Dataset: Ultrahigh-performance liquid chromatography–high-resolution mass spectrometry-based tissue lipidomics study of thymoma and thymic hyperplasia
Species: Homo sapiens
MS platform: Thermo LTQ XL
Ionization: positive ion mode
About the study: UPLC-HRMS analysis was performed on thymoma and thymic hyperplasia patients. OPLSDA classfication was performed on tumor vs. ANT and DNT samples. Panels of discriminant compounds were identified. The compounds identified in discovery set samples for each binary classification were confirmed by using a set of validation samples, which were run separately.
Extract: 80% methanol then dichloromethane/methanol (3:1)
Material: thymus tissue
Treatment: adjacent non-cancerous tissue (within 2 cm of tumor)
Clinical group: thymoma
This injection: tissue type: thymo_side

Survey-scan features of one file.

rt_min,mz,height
6.66,767.685,1.8e4
6.66,189.645,1.1e4
6.66,199.970,9.3e3
6.66,842.519,6.0e3
6.66,836.542,6.0e3
6.66,966.414,4.4e3
6.66,914.530,4.2e3
6.66,136.061,3.3e3
6.68,700.572,1.8e4
6.68,198.102,1.3e4
6.68,759.507,8.6e3
6.68,338.322,6.6e3
6.68,429.515,5.6e3
6.68,759.487,5.3e3
6.68,189.896,4.9e3
6.68,774.541,4.0e3
6.68,846.542,3.9e3
6.68,618.500,3.7e3
6.68,777.542,3.5e3
6.68,241.604,3.3e3
6.68,384.310,3.2e3
6.68,758.810,3.2e3
6.68,761.002,3.2e3
6.68,758.350,3.2e3
6.68,274.018,3.0e3
6.69,338.330,9.2e3
6.69,758.657,8.9e3
6.69,874.536,8.8e3
6.69,758.450,6.6e3
6.69,942.524,3.9e3
6.69,758.771,3.5e3
6.69,742.577,3.1e3
6.71,758.619,2.3e4
6.71,759.535,1.4e4
6.71,398.762,1.2e4
6.71,784.543,8.7e3
6.71,758.700,6.7e3
6.71,758.433,5.6e3
6.71,758.355,3.8e3
6.71,758.340,3.7e3
